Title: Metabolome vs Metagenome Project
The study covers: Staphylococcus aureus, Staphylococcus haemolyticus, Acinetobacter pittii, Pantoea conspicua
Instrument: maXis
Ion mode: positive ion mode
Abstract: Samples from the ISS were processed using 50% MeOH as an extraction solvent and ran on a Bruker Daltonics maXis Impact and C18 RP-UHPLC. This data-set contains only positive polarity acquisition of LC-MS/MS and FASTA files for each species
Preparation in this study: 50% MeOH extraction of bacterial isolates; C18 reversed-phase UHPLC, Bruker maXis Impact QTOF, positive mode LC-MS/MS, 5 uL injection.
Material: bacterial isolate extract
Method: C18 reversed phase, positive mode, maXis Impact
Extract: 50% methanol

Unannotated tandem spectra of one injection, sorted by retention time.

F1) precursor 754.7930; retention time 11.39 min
177.101 [9%]
186.111 [10%]
205.135 [10%]
266.162 [10%]
304.171 [10%]
347.901 [9%]
380.219 [15%]
390.478 [12%]
409.239 [9%]
429.253 [9%]
435.932 [12%]
438.261 [17%]
438.763 [9%]
468.274 [9%]
547.559 [9%]
551.188 [10%]
663.109 [10%]
670.408 [9%]
706.108 [18%]
706.421 [23%]
707.090 [17%]
707.201 [12%]
715.057 [9%]
721.968 [11%]
728.953 [14%]
752.986 [10%]
753.218 [15%]
754.801 [100%]

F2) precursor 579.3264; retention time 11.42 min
135.110 [14%]
172.034 [12%]
175.022 [13%]
189.049 [12%]
233.081 [12%]
255.050 [11%]
262.179 [15%]
263.023 [14%]
297.171 [10%]
299.172 [12%]
311.054 [13%]
327.212 [27%]
351.210 [10%]
353.075 [13%]
373.218 [19%]
409.181 [11%]
437.164 [13%]
451.309 [11%]
493.233 [11%]
494.209 [10%]
508.210 [14%]
526.211 [12%]
533.335 [11%]
552.552 [12%]
562.442 [10%]
575.901 [13%]
576.375 [20%]
579.327 [100%]

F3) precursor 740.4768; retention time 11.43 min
87.044 [8%]
157.096 [8%]
199.090 [8%]
344.702 [8%]
415.922 [8%]
427.221 [7%]
429.266 [9%]
455.953 [9%]
467.273 [8%]
488.287 [8%]
492.968 [8%]
496.299 [14%]
497.329 [7%]
522.647 [8%]
532.353 [8%]
534.989 [9%]
539.343 [8%]
554.938 [8%]
611.026 [8%]
634.059 [8%]
648.648 [8%]
673.419 [8%]
699.956 [12%]
707.445 [8%]
722.201 [9%]
725.935 [8%]
728.095 [9%]
740.480 [100%]

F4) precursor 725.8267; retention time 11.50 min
178.119 [5%]
233.167 [5%]
248.160 [5%]
255.154 [7%]
267.169 [5%]
380.249 [4%]
381.253 [4%]
381.928 [5%]
415.007 [6%]
438.288 [11%]
447.295 [7%]
460.673 [5%]
478.776 [4%]
496.327 [8%]
521.086 [5%]
525.367 [5%]
582.371 [5%]
583.399 [8%]
597.090 [5%]
603.925 [5%]
612.406 [7%]
670.435 [4%]
671.470 [6%]
679.437 [5%]
692.735 [5%]
720.701 [5%]
724.064 [5%]
725.826 [100%]

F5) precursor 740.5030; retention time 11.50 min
99.080 [6%]
157.118 [8%]
208.143 [7%]
343.218 [6%]
344.206 [6%]
360.184 [7%]
375.233 [6%]
389.247 [11%]
389.274 [6%]
409.273 [7%]
415.271 [6%]
431.769 [8%]
438.282 [7%]
447.289 [8%]
464.033 [6%]
467.302 [7%]
468.299 [5%]
547.859 [8%]
554.381 [9%]
563.368 [6%]
655.744 [7%]
670.955 [6%]
723.489 [9%]
725.962 [6%]
733.098 [8%]
737.482 [8%]
738.511 [8%]
740.503 [100%]

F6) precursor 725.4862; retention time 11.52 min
114.985 [4%]
123.089 [4%]
186.119 [7%]
195.113 [4%]
255.149 [4%]
302.701 [6%]
389.248 [4%]
408.263 [4%]
409.257 [7%]
438.288 [9%]
438.786 [6%]
467.294 [8%]
467.842 [5%]
496.316 [6%]
497.324 [4%]
525.338 [4%]
545.354 [6%]
554.875 [5%]
657.198 [4%]
677.037 [6%]
681.685 [4%]
700.463 [4%]
725.483 [100%]

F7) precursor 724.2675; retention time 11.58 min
99.090 [28%]
117.107 [38%]
156.116 [25%]
186.153 [26%]
342.268 [38%]
380.294 [35%]
380.795 [29%]
409.311 [42%]
409.834 [52%]
438.340 [73%]
438.846 [66%]
447.358 [59%]
448.348 [33%]
467.874 [47%]
496.393 [100%]
505.405 [58%]
517.837 [25%]
519.399 [28%]
525.409 [29%]
525.921 [53%]
532.094 [36%]
563.448 [27%]
621.494 [29%]
622.498 [29%]
670.541 [35%]
676.260 [26%]
679.550 [30%]
721.960 [28%]

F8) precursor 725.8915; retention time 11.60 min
117.100 [3%]
175.148 [2%]
255.080 [2%]
255.173 [2%]
351.255 [3%]
371.269 [2%]
380.283 [3%]
380.783 [2%]
389.282 [2%]
409.799 [2%]
447.331 [3%]
467.347 [2%]
495.371 [3%]
496.363 [3%]
497.373 [2%]
505.377 [4%]
525.404 [3%]
563.422 [3%]
612.468 [2%]
643.328 [2%]
659.743 [2%]
670.546 [2%]
680.528 [2%]
691.818 [2%]
723.763 [2%]
723.974 [3%]
725.894 [100%]

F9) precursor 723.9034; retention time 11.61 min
117.100 [38%]
157.115 [46%]
215.161 [49%]
247.810 [29%]
273.205 [46%]
313.225 [55%]
371.273 [30%]
389.287 [29%]
409.304 [39%]
438.329 [61%]
438.825 [39%]
447.333 [100%]
467.342 [60%]
485.681 [30%]
505.377 [39%]
512.374 [31%]
524.395 [29%]
524.910 [29%]
563.422 [37%]
583.442 [40%]
621.484 [36%]
622.469 [35%]
661.503 [33%]
679.533 [32%]
680.521 [29%]
720.860 [46%]
721.545 [30%]

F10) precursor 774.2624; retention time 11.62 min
157.119 [37%]
158.142 [25%]
158.976 [25%]
313.236 [26%]
361.241 [29%]
415.283 [27%]
433.341 [25%]
450.065 [40%]
453.323 [38%]
467.351 [29%]
480.839 [25%]
495.359 [41%]
512.711 [29%]
541.388 [29%]
549.323 [25%]
609.138 [39%]
627.986 [30%]
655.970 [27%]
674.831 [25%]
725.575 [51%]
725.890 [81%]
726.232 [38%]
726.926 [43%]
727.241 [27%]
730.882 [28%]
731.231 [27%]
737.043 [30%]
774.260 [100%]

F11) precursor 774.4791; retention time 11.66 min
99.074 [9%]
115.062 [9%]
226.933 [15%]
243.145 [12%]
266.838 [12%]
322.188 [9%]
394.208 [14%]
395.227 [11%]
397.233 [10%]
405.000 [10%]
409.239 [15%]
438.781 [10%]
454.946 [11%]
473.962 [9%]
494.303 [9%]
515.397 [11%]
552.025 [11%]
629.043 [9%]
655.913 [11%]
670.415 [15%]
677.847 [10%]
725.438 [22%]
725.777 [23%]
726.114 [20%]
726.314 [10%]
726.424 [10%]
771.938 [11%]
774.481 [100%]

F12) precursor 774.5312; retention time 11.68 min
117.093 [13%]
162.995 [15%]
336.761 [16%]
342.719 [15%]
343.249 [14%]
351.712 [13%]
366.752 [13%]
373.752 [13%]
395.821 [13%]
396.921 [15%]
409.272 [15%]
415.920 [16%]
424.248 [14%]
437.785 [13%]
493.332 [19%]
504.651 [13%]
525.840 [14%]
540.358 [13%]
560.688 [13%]
576.373 [14%]
583.383 [21%]
673.431 [13%]
725.485 [13%]
725.817 [33%]
726.160 [17%]
726.495 [14%]
754.476 [16%]
774.530 [100%]

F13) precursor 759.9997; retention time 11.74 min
175.168 [11%]
186.155 [22%]
232.159 [11%]
273.248 [11%]
287.222 [11%]
331.296 [11%]
342.266 [11%]
368.215 [10%]
371.304 [11%]
374.302 [11%]
396.329 [10%]
431.371 [11%]
433.355 [11%]
437.358 [10%]
460.896 [12%]
467.402 [16%]
467.918 [10%]
490.416 [10%]
509.436 [11%]
516.939 [10%]
605.001 [11%]
608.586 [10%]
611.532 [10%]
669.610 [10%]
712.614 [10%]
743.875 [10%]
756.437 [11%]
760.001 [100%]

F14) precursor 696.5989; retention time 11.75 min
109.104 [26%]
117.112 [17%]
140.097 [19%]
198.153 [16%]
228.868 [16%]
230.124 [21%]
327.271 [17%]
351.291 [18%]
351.792 [17%]
357.956 [16%]
377.331 [18%]
400.440 [16%]
409.340 [18%]
447.378 [22%]
467.411 [19%]
471.050 [18%]
474.724 [19%]
487.412 [24%]
514.443 [19%]
562.531 [17%]
584.022 [20%]
592.165 [16%]
621.539 [21%]
644.896 [18%]
681.562 [21%]
682.066 [20%]
693.589 [20%]
696.598 [100%]

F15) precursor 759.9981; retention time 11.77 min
117.112 [10%]
150.128 [9%]
239.196 [10%]
252.183 [9%]
322.288 [11%]
343.366 [10%]
379.318 [9%]
409.352 [10%]
438.389 [10%]
468.394 [9%]
474.091 [9%]
489.402 [10%]
493.744 [21%]
496.434 [9%]
518.444 [10%]
547.469 [11%]
571.477 [10%]
589.829 [9%]
645.026 [10%]
709.299 [11%]
725.883 [11%]
729.626 [9%]
740.633 [9%]
744.654 [11%]
756.260 [11%]
756.894 [9%]
757.633 [11%]
759.996 [100%]

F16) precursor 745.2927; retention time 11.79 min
139.100 [7%]
153.125 [9%]
186.158 [8%]
203.089 [7%]
219.171 [8%]
251.217 [8%]
273.246 [8%]
284.722 [10%]
323.668 [8%]
342.273 [13%]
371.824 [7%]
380.308 [8%]
380.802 [8%]
438.855 [7%]
439.355 [8%]
467.371 [13%]
504.901 [7%]
541.460 [7%]
542.108 [7%]
553.981 [7%]
612.994 [7%]
642.049 [9%]
642.542 [8%]
696.320 [7%]
729.725 [8%]
733.602 [7%]
740.787 [7%]
745.293 [100%]

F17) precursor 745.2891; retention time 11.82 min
157.152 [3%]
215.176 [6%]
247.873 [3%]
313.243 [5%]
351.281 [6%]
361.281 [4%]
380.302 [7%]
389.309 [6%]
409.332 [8%]
409.834 [4%]
421.675 [3%]
432.807 [3%]
438.356 [4%]
467.382 [5%]
496.401 [5%]
503.143 [3%]
525.435 [12%]
553.433 [3%]
612.508 [5%]
642.029 [3%]
696.321 [6%]
725.607 [4%]
729.330 [4%]
737.625 [4%]
738.629 [4%]
740.027 [4%]
743.599 [7%]
745.288 [100%]

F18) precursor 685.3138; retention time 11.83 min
101.113 [13%]
102.084 [14%]
117.120 [14%]
133.112 [18%]
139.093 [12%]
221.042 [16%]
253.184 [12%]
267.217 [12%]
331.259 [13%]
408.841 [12%]
415.318 [14%]
436.342 [13%]
443.133 [12%]
468.378 [13%]
471.025 [15%]
475.380 [14%]
496.423 [15%]
521.220 [13%]
612.498 [19%]
624.678 [17%]
672.279 [16%]
674.291 [14%]
681.906 [13%]
682.049 [12%]
682.301 [20%]
682.580 [18%]
683.534 [17%]
685.314 [100%]

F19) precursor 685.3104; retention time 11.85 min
157.142 [14%]
175.982 [13%]
195.178 [14%]
215.165 [14%]
290.971 [22%]
343.272 [18%]
351.278 [14%]
351.775 [15%]
380.300 [16%]
409.831 [21%]
435.349 [13%]
445.349 [14%]
473.365 [13%]
474.032 [14%]
478.700 [14%]
496.398 [20%]
525.426 [19%]
525.937 [13%]
583.479 [19%]
583.986 [17%]
613.008 [14%]
665.008 [14%]
671.072 [20%]
679.548 [19%]
681.554 [14%]
681.808 [13%]
682.564 [17%]
685.313 [100%]

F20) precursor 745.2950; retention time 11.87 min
117.108 [3%]
186.151 [5%]
322.259 [3%]
351.942 [3%]
389.311 [4%]
410.324 [3%]
438.354 [8%]
447.366 [5%]
454.706 [4%]
458.364 [4%]
467.377 [5%]
507.419 [5%]
512.747 [3%]
525.863 [3%]
537.755 [3%]
554.462 [4%]
578.129 [3%]
590.489 [3%]
641.524 [4%]
679.575 [3%]
682.564 [3%]
711.478 [3%]
713.096 [3%]
737.628 [3%]
738.624 [3%]
745.295 [100%]

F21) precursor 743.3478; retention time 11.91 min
157.138 [69%]
186.168 [61%]
215.193 [100%]
233.224 [50%]
331.275 [50%]
351.304 [47%]
380.322 [97%]
389.330 [63%]
408.341 [62%]
409.352 [79%]
410.358 [74%]
438.372 [69%]
447.380 [62%]
467.413 [79%]
467.919 [45%]
496.438 [64%]
513.122 [51%]
525.469 [61%]
525.965 [69%]
554.495 [84%]
554.987 [50%]
563.494 [50%]
583.515 [53%]
621.547 [56%]
707.292 [52%]
733.050 [48%]
737.662 [62%]
740.651 [60%]

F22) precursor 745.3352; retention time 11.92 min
117.118 [3%]
186.161 [5%]
233.219 [3%]
273.238 [3%]
285.986 [3%]
294.859 [2%]
313.273 [5%]
322.272 [4%]
351.301 [3%]
379.826 [2%]
380.328 [3%]
380.822 [4%]
389.336 [10%]
408.348 [4%]
409.357 [6%]
463.906 [3%]
467.411 [5%]
496.441 [6%]
525.473 [3%]
554.504 [3%]
583.506 [4%]
612.576 [3%]
621.550 [3%]
679.614 [3%]
721.076 [3%]
729.675 [3%]
738.662 [3%]
745.337 [100%]

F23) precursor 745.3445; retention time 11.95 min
144.109 [3%]
186.161 [5%]
313.274 [4%]
376.655 [2%]
380.336 [4%]
389.337 [3%]
409.867 [4%]
438.382 [4%]
438.885 [4%]
447.386 [3%]
466.407 [3%]
467.411 [4%]
468.416 [3%]
487.437 [3%]
496.943 [3%]
505.448 [5%]
545.500 [3%]
554.491 [2%]
564.509 [2%]
612.552 [4%]
613.544 [2%]
621.555 [2%]
680.609 [2%]
737.661 [2%]
738.669 [3%]
739.928 [2%]
743.377 [2%]
745.343 [100%]

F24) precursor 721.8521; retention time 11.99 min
164.116 [17%]
177.139 [21%]
222.048 [22%]
228.857 [17%]
281.916 [16%]
371.303 [19%]
409.337 [28%]
466.370 [28%]
467.379 [18%]
470.715 [21%]
482.725 [18%]
487.395 [27%]
496.924 [18%]
509.756 [18%]
512.754 [17%]
554.469 [21%]
576.485 [17%]
583.501 [22%]
612.538 [17%]
674.824 [18%]
683.197 [16%]
710.852 [20%]
718.119 [17%]
718.327 [32%]
718.605 [23%]
718.787 [18%]
719.102 [22%]
721.854 [100%]

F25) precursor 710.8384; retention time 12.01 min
102.086 [19%]
117.112 [16%]
157.149 [16%]
233.210 [19%]
244.210 [16%]
273.222 [19%]
373.291 [34%]
390.688 [16%]
396.660 [18%]
400.330 [16%]
409.839 [21%]
431.009 [18%]
438.858 [23%]
460.368 [18%]
467.381 [42%]
468.380 [17%]
489.899 [16%]
517.740 [16%]
525.939 [16%]
554.975 [16%]
563.478 [17%]
612.506 [37%]
642.044 [16%]
707.342 [17%]
707.362 [16%]
707.594 [24%]
707.823 [16%]
710.833 [100%]

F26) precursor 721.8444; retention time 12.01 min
99.095 [11%]
175.159 [11%]
259.223 [10%]
273.242 [12%]
380.297 [10%]
389.308 [15%]
403.300 [10%]
409.334 [15%]
409.830 [17%]
424.336 [10%]
429.862 [12%]
431.347 [10%]
437.838 [11%]
467.380 [20%]
496.404 [14%]
525.446 [10%]
543.188 [11%]
548.953 [10%]
583.963 [10%]
612.023 [10%]
619.848 [10%]
641.564 [10%]
665.852 [11%]
708.075 [10%]
710.584 [10%]
718.630 [19%]
718.840 [15%]
721.848 [100%]

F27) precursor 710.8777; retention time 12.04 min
87.079 [11%]
135.158 [13%]
153.132 [11%]
186.164 [21%]
195.148 [12%]
233.225 [13%]
239.189 [11%]
371.309 [16%]
373.310 [12%]
380.326 [17%]
416.085 [12%]
438.367 [20%]
445.362 [14%]
492.743 [12%]
525.449 [14%]
554.487 [23%]
613.531 [11%]
616.243 [12%]
671.134 [11%]
674.420 [14%]
674.611 [12%]
679.909 [14%]
688.594 [11%]
696.862 [12%]
703.759 [11%]
707.368 [17%]
707.620 [19%]
710.872 [100%]

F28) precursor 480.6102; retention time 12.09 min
140.169 [23%]
148.056 [17%]
157.132 [21%]
175.103 [19%]
181.117 [24%]
213.140 [22%]
228.281 [18%]
229.282 [17%]
250.191 [19%]
255.124 [20%]
256.316 [35%]
259.186 [20%]
272.045 [19%]
278.955 [22%]
284.348 [25%]
297.160 [20%]
298.368 [18%]
299.313 [18%]
329.281 [22%]
336.864 [25%]
343.283 [100%]
347.279 [19%]
357.278 [24%]
359.163 [18%]
368.339 [22%]
405.339 [19%]
471.359 [24%]
478.464 [25%]

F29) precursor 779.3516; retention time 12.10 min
195.188 [15%]
217.120 [14%]
267.223 [14%]
350.281 [15%]
373.312 [14%]
380.314 [13%]
381.321 [15%]
403.036 [13%]
435.703 [14%]
437.273 [14%]
454.726 [13%]
467.396 [14%]
468.424 [13%]
474.407 [14%]
474.744 [16%]
490.102 [16%]
522.444 [18%]
555.494 [20%]
583.516 [16%]
584.014 [14%]
625.529 [13%]
670.587 [16%]
679.569 [16%]
729.111 [18%]
737.127 [14%]
747.424 [15%]
776.913 [13%]
779.357 [100%]

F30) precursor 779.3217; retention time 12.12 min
191.054 [29%]
228.851 [37%]
342.772 [37%]
355.689 [31%]
373.288 [36%]
373.791 [31%]
380.306 [32%]
396.651 [29%]
422.339 [30%]
429.346 [43%]
438.862 [33%]
449.355 [29%]
455.067 [31%]
474.377 [29%]
512.086 [32%]
513.427 [31%]
525.423 [33%]
526.437 [31%]
532.437 [33%]
576.486 [35%]
642.083 [32%]
699.581 [45%]
718.975 [34%]
736.874 [30%]
747.112 [37%]
747.620 [39%]
748.114 [31%]
779.323 [100%]

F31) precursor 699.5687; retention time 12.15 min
90.989 [24%]
123.053 [24%]
215.213 [23%]
218.175 [26%]
294.983 [30%]
351.289 [22%]
379.795 [26%]
396.977 [47%]
409.992 [23%]
438.340 [23%]
438.844 [34%]
467.367 [23%]
467.882 [27%]
468.362 [23%]
484.028 [28%]
526.416 [32%]
612.519 [28%]
641.036 [23%]
670.681 [24%]
684.072 [25%]
686.711 [25%]
696.303 [36%]
696.559 [77%]
696.811 [39%]
696.902 [26%]
697.767 [29%]
697.979 [29%]
699.564 [100%]

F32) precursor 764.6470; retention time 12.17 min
90.991 [5%]
157.135 [7%]
342.309 [6%]
380.304 [5%]
396.998 [5%]
409.325 [7%]
415.994 [5%]
438.872 [7%]
447.350 [8%]
467.878 [7%]
496.414 [14%]
506.435 [5%]
516.438 [5%]
525.452 [6%]
546.454 [5%]
566.465 [5%]
584.511 [5%]
613.516 [7%]
641.533 [6%]
642.155 [5%]
667.248 [5%]
700.104 [8%]
700.572 [5%]
747.380 [10%]
747.617 [5%]
751.607 [6%]
760.553 [5%]
764.649 [100%]

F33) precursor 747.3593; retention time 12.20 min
61.994 [24%]
149.107 [24%]
215.177 [23%]
342.274 [24%]
342.777 [22%]
371.804 [24%]
378.299 [22%]
380.293 [36%]
387.294 [25%]
400.321 [40%]
409.338 [34%]
415.990 [22%]
438.350 [22%]
442.342 [23%]
447.354 [33%]
448.354 [22%]
466.878 [23%]
474.707 [26%]
487.716 [27%]
525.440 [39%]
710.815 [25%]
710.948 [25%]
711.589 [22%]
734.700 [23%]
736.134 [31%]
744.942 [46%]
745.637 [76%]
747.359 [100%]

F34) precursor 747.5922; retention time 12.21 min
157.133 [25%]
208.144 [29%]
358.275 [25%]
380.294 [31%]
409.822 [29%]
447.354 [33%]
468.359 [28%]
468.690 [26%]
496.387 [51%]
496.893 [26%]
505.389 [33%]
508.384 [27%]
516.413 [36%]
583.463 [25%]
583.982 [37%]
629.537 [36%]
647.511 [36%]
671.055 [26%]
683.475 [27%]
693.543 [25%]
710.578 [25%]
733.085 [27%]
742.584 [33%]
744.367 [37%]
744.932 [100%]
745.273 [51%]
745.607 [43%]
745.941 [44%]

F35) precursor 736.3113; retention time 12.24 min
80.064 [14%]
125.069 [15%]
138.114 [17%]
181.804 [14%]
226.983 [14%]
247.857 [14%]
267.196 [15%]
320.907 [14%]
344.879 [15%]
371.283 [21%]
379.269 [13%]
389.291 [19%]
409.306 [19%]
435.659 [15%]
467.352 [20%]
467.857 [16%]
468.027 [15%]
474.372 [14%]
487.718 [15%]
496.372 [17%]
554.923 [16%]
583.470 [18%]
662.016 [14%]
699.796 [36%]
732.536 [15%]
732.808 [29%]
733.549 [14%]
736.317 [100%]

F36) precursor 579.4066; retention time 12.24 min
90.983 [10%]
94.875 [9%]
140.079 [12%]
155.022 [9%]
158.993 [13%]
197.142 [8%]
200.078 [10%]
213.028 [8%]
240.106 [10%]
255.089 [8%]
273.206 [9%]
297.147 [13%]
304.113 [9%]
305.140 [8%]
315.214 [14%]
327.030 [8%]
327.224 [8%]
328.263 [10%]
373.268 [20%]
375.286 [8%]
379.232 [9%]
379.267 [8%]
422.269 [8%]
425.314 [9%]
467.865 [9%]
522.632 [9%]
577.425 [15%]
579.407 [100%]

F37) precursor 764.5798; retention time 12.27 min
117.101 [4%]
175.146 [4%]
186.141 [4%]
329.223 [4%]
351.254 [5%]
371.930 [3%]
389.288 [4%]
409.807 [5%]
438.318 [6%]
467.852 [6%]
473.690 [3%]
487.362 [5%]
505.374 [4%]
525.388 [3%]
532.063 [6%]
554.405 [4%]
555.415 [3%]
565.425 [3%]
671.523 [4%]
700.529 [4%]
709.995 [3%]
737.547 [3%]
747.304 [3%]
747.558 [3%]
749.088 [3%]
761.076 [3%]
761.594 [3%]
764.584 [100%]

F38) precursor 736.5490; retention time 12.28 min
124.088 [9%]
129.103 [8%]
171.112 [8%]
197.146 [9%]
215.161 [13%]
307.716 [8%]
321.214 [9%]
337.896 [9%]
342.231 [11%]
357.918 [8%]
435.338 [8%]
435.975 [8%]
447.334 [8%]
467.344 [9%]
467.854 [13%]
496.373 [20%]
505.368 [9%]
529.042 [8%]
554.912 [8%]
583.944 [11%]
689.014 [8%]
698.305 [9%]
699.488 [8%]
699.756 [11%]
699.791 [10%]
700.038 [8%]
733.282 [24%]
736.548 [100%]

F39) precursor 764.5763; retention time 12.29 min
175.147 [3%]
233.193 [4%]
247.843 [4%]
313.225 [3%]
351.251 [4%]
380.271 [4%]
389.273 [5%]
409.290 [7%]
409.802 [4%]
429.306 [3%]
438.318 [5%]
447.324 [4%]
467.335 [6%]
474.357 [5%]
495.345 [3%]
496.356 [5%]
496.869 [3%]
552.056 [4%]
554.417 [4%]
583.429 [3%]
621.447 [4%]
642.474 [3%]
668.487 [3%]
720.986 [3%]
748.217 [3%]
761.542 [3%]
762.568 [3%]
764.576 [100%]

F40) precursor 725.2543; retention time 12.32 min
144.083 [15%]
194.105 [12%]
211.160 [14%]
244.150 [15%]
293.198 [13%]
315.196 [13%]
391.934 [14%]
409.272 [30%]
409.313 [13%]
415.927 [13%]
460.302 [12%]
464.650 [12%]
467.309 [20%]
495.825 [16%]
497.331 [16%]
524.364 [15%]
554.384 [28%]
557.704 [13%]
591.391 [15%]
600.761 [12%]
688.973 [22%]
693.499 [14%]
698.754 [13%]
710.707 [20%]
711.831 [14%]
721.714 [13%]
722.008 [13%]
725.255 [100%]

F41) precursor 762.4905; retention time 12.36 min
80.052 [61%]
175.124 [81%]
188.101 [56%]
351.208 [66%]
371.222 [60%]
380.219 [68%]
381.234 [87%]
401.234 [56%]
409.233 [65%]
438.260 [55%]
438.760 [78%]
447.265 [100%]
525.312 [81%]
563.330 [60%]
572.203 [56%]
612.363 [78%]
621.386 [72%]
641.888 [63%]
661.416 [57%]
670.932 [71%]
673.912 [66%]
679.421 [61%]
721.446 [59%]
725.444 [85%]
726.456 [64%]
737.456 [76%]
750.167 [67%]
758.121 [57%]

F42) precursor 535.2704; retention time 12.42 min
91.973 [10%]
111.030 [15%]
115.118 [10%]
159.996 [16%]
183.047 [11%]
190.079 [11%]
226.074 [11%]
226.855 [10%]
233.098 [12%]
283.024 [12%]
287.172 [10%]
301.198 [11%]
318.992 [13%]
325.178 [13%]
326.201 [14%]
330.946 [11%]
330.979 [10%]
337.111 [11%]
353.115 [11%]
356.236 [18%]
371.215 [12%]
386.103 [10%]
391.299 [13%]
401.216 [16%]
413.047 [10%]
531.342 [11%]
533.283 [13%]
535.273 [100%]

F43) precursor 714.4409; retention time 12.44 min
90.985 [34%]
140.065 [50%]
164.096 [33%]
215.124 [58%]
244.157 [36%]
273.168 [52%]
302.189 [35%]
327.206 [43%]
344.204 [54%]
373.213 [43%]
380.224 [55%]
391.239 [36%]
438.760 [31%]
439.257 [35%]
474.275 [33%]
496.314 [32%]
554.345 [34%]
555.326 [32%]
612.876 [35%]
621.375 [39%]
695.903 [35%]
699.938 [32%]
710.521 [33%]
710.690 [34%]
710.948 [53%]
711.383 [66%]
712.391 [76%]
714.443 [100%]

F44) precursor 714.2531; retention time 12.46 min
247.853 [12%]
373.253 [12%]
389.256 [12%]
396.962 [11%]
397.263 [12%]
429.297 [13%]
438.299 [12%]
448.975 [12%]
466.317 [12%]
467.818 [11%]
468.333 [17%]
496.352 [11%]
539.013 [12%]
551.070 [11%]
554.890 [12%]
563.397 [17%]
583.406 [12%]
641.948 [11%]
663.789 [11%]
677.715 [13%]
679.484 [11%]
692.555 [12%]
710.755 [45%]
711.245 [17%]
711.450 [19%]
712.175 [11%]
712.445 [14%]
714.252 [100%]

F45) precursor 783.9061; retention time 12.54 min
87.046 [11%]
117.096 [33%]
144.896 [12%]
175.143 [14%]
208.128 [11%]
221.015 [10%]
313.208 [13%]
351.237 [12%]
380.258 [14%]
389.279 [11%]
409.796 [11%]
447.309 [12%]
449.333 [17%]
467.329 [14%]
496.362 [20%]
497.359 [13%]
527.708 [12%]
570.107 [11%]
584.076 [10%]
679.486 [11%]
714.525 [22%]
725.805 [15%]
734.895 [11%]
756.539 [11%]
764.224 [11%]
782.045 [11%]
782.313 [12%]
783.905 [100%]

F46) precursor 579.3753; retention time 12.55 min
90.981 [13%]
140.072 [9%]
163.077 [8%]
163.923 [12%]
171.070 [8%]
174.943 [12%]
216.183 [9%]
231.066 [10%]
253.076 [10%]
255.072 [10%]
287.129 [10%]
315.197 [9%]
315.222 [8%]
319.127 [8%]
325.150 [9%]
327.241 [15%]
328.254 [9%]
351.240 [10%]
373.253 [11%]
405.245 [8%]
436.970 [8%]
437.231 [10%]
450.124 [10%]
457.284 [8%]
535.367 [11%]
576.443 [8%]
576.543 [10%]
579.378 [100%]

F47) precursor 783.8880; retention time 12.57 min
157.127 [8%]
215.147 [8%]
226.957 [8%]
302.204 [8%]
331.210 [9%]
358.249 [8%]
371.244 [8%]
389.267 [12%]
409.778 [8%]
421.311 [10%]
435.962 [8%]
467.305 [11%]
487.321 [7%]
496.347 [15%]
512.679 [7%]
554.402 [9%]
583.403 [13%]
632.938 [8%]
732.422 [8%]
736.813 [8%]
738.527 [8%]
750.513 [8%]
750.741 [9%]
751.019 [9%]
751.259 [9%]
751.826 [8%]
782.054 [13%]
783.889 [100%]

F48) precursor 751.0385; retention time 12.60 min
157.109 [56%]
181.807 [53%]
264.181 [52%]
273.204 [90%]
351.236 [62%]
357.906 [50%]
380.261 [100%]
381.274 [52%]
387.260 [50%]
407.950 [49%]
429.319 [72%]
454.665 [64%]
454.978 [59%]
460.307 [53%]
473.659 [51%]
493.681 [56%]
494.671 [50%]
495.030 [49%]
573.073 [50%]
575.402 [50%]
584.423 [54%]
639.431 [49%]
698.243 [53%]
699.789 [98%]
713.969 [50%]
714.767 [64%]
742.210 [50%]
747.795 [52%]

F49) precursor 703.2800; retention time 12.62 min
182.138 [15%]
197.135 [14%]
244.169 [14%]
248.180 [16%]
332.938 [15%]
367.246 [13%]
380.282 [20%]
390.955 [16%]
400.323 [14%]
409.293 [37%]
438.844 [14%]
467.346 [22%]
467.379 [14%]
525.919 [14%]
553.929 [14%]
554.419 [22%]
641.462 [14%]
641.496 [14%]
662.501 [14%]
663.023 [14%]
670.991 [17%]
699.792 [27%]
700.028 [39%]
700.285 [15%]
700.535 [25%]
700.794 [14%]
701.049 [16%]
703.285 [100%]

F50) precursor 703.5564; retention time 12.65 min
87.059 [26%]
109.087 [29%]
117.101 [24%]
133.101 [24%]
157.141 [27%]
244.197 [29%]
313.236 [27%]
373.274 [34%]
409.808 [25%]
416.329 [29%]
438.333 [37%]
449.333 [26%]
458.841 [30%]
487.437 [25%]
496.377 [27%]
525.402 [58%]
526.417 [49%]
554.441 [29%]
583.470 [36%]
603.457 [28%]
641.538 [24%]
642.501 [30%]
689.034 [27%]
699.790 [52%]
699.825 [37%]
700.051 [37%]
700.550 [37%]
703.557 [100%]

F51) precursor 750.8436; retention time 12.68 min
109.091 [22%]
124.095 [17%]
175.134 [19%]
186.143 [22%]
233.202 [19%]
247.854 [18%]
305.896 [18%]
351.940 [19%]
389.292 [26%]
409.317 [28%]
409.816 [30%]
438.342 [19%]
448.334 [21%]
448.685 [18%]
467.366 [33%]
525.411 [24%]
545.424 [18%]
583.465 [20%]
613.480 [17%]
662.021 [17%]
714.559 [41%]
722.278 [19%]
747.349 [24%]
747.401 [19%]
748.343 [21%]
748.614 [27%]
749.242 [21%]
750.845 [100%]
